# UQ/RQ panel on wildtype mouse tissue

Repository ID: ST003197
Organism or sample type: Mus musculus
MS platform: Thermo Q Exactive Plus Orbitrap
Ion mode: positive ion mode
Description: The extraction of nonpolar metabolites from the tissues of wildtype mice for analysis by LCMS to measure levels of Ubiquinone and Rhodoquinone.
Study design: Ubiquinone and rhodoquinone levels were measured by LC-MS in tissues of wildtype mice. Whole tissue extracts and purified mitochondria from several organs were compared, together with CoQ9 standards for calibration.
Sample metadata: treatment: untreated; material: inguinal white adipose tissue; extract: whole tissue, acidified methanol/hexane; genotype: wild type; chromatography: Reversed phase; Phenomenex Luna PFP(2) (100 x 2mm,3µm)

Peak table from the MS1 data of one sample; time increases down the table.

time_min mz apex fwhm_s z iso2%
6.56 772.6 1.0e4 39 - -
6.57 694.6 3.2e4 4 - -
6.57 641.6 2.8e4 4 - -
6.57 628.5 2.3e4 6 - -
6.57 834.7 1.5e4 6 - -
6.57 689.5 1.3e4 25 - -
6.57 997.8 1.2e4 10 1 -
6.58 667.6 2.9e4 10 - -
6.58 686.4 2.6e4 5 - -
6.58 900.8 2.3e4 4 - -
6.58 829.6 1.4e4 3 - -
6.59 601.5 3.7e4 7 - -
6.59 675.5 1.8e4 78 - -
6.59 652.6 1.2e4 14 - -
6.60 611.6 2.9e4 5 - -
6.60 817.6 1.5e4 5 - -
6.60 725.5 9.6e3 52 - -
6.61 926.2 1.0e4 7 - -
6.62 664.6 3.6e4 20 - -
6.62 654.6 2.7e4 20 - -
6.62 636.6 2.2e4 7 1 -
6.63 834.8 3.5e4 4 1 -
6.63 757.6 1.8e4 7 - -
6.63 766.7 1.6e4 4 - -
6.63 637.4 1.2e4 7 - -
6.63 602.5 1.1e4 6 - -
6.63 604.6 9.6e3 18 - -
6.65 694.6 3.4e4 3 1 -
6.65 843.7 1.9e4 9 - -
6.65 773.6 1.8e4 5 - -
6.65 829.6 1.6e4 4 - -
6.65 714.7 9.1e3 2 - -
6.68 694.6 2.8e4 3 - -
6.68 873.8 2.0e4 10 - -
6.68 852.7 1.8e4 4 - -
6.68 624.6 1.6e4 7 - -
6.69 682.6 3.1e4 11 1 -
6.69 857.7 3.1e4 4 - -
6.69 875.8 3.0e4 4 - -
6.69 829.6 1.8e4 6 1 -
6.69 659.5 1.6e4 5 - -
6.69 833.6 1.5e4 8 - -
6.69 951.8 1.1e4 5 - -
6.70 848.8 1.2e4 14 - -
6.71 835.6 2.3e4 73 - -
6.71 795.6 1.7e4 25 - -
6.71 771.6 1.3e4 10 - -
6.71 743.5 1.1e4 7 - -
6.71 646.8 1.0e4 5 - -
6.72 963.7 3.3e4 25 1 -
6.72 877.7 2.8e4 2 - -
6.72 673.5 2.3e4 20 - -
6.72 652.6 2.1e4 16 - -
6.72 904.8 1.7e4 2 - -
6.72 757.6 1.6e4 5 - -
6.72 817.6 1.5e4 18 - -
6.72 618.6 1.5e4 22 1 -
6.72 704.5 1.3e4 33 - -
6.72 771.6 1.3e4 6 - -
6.72 991.7 1.1e4 8 - -
6.72 610.2 1.1e4 6 - -
6.73 628.5 2.7e4 16 - -
6.73 658.5 2.4e4 16 - -
6.73 854.7 2.2e4 4 - -
6.73 773.6 1.9e4 5 - -
6.73 782.6 1.2e4 22 - -
6.73 699.5 1.0e4 12 - -
6.74 657.5 2.2e4 9 - -
6.74 966.7 1.1e4 19 - -
6.74 798.6 1.1e4 6 - -
6.75 931.8 3.2e4 4 - -
6.75 928.8 2.2e4 7 - -
6.75 849.8 1.9e4 2 - -
6.76 973.7 2.5e4 40 1 -
6.76 989.7 1.8e4 11 1 -
6.76 682.7 1.3e4 12 - -
6.76 765.5 1.0e4 92 - -
6.76 633.6 1.0e4 9 1 -
6.77 766.5 2.6e4 25 - -
6.77 676.4 2.5e4 10 - -
6.77 953.3 1.9e4 7 1 -
6.77 829.6 1.1e4 4 - -
6.78 850.8 1.9e4 4 - -
6.78 780.6 9.0e3 5 - -
6.79 940.3 2.2e4 9 1 -
6.81 766.5 2.1e4 2 - -
6.81 656.5 1.3e4 7 - -
6.81 899.2 1.1e4 4 - -
6.81 818.6 9.9e3 20 - -
6.82 927.2 2.2e4 17 - -
6.82 855.2 2.2e4 10 - -
6.82 757.6 1.7e4 6 - -
6.82 700.5 9.7e3 17 - -
6.83 858.8 1.4e4 6 - -
6.83 790.6 1.1e4 12 - -
6.83 838.2 1.1e4 10 - -
6.84 766.5 2.3e4 10 - -
6.85 928.2 1.6e4 18 - -
6.86 853.2 2.8e4 9 - -
6.86 652.4 2.4e4 20 - -
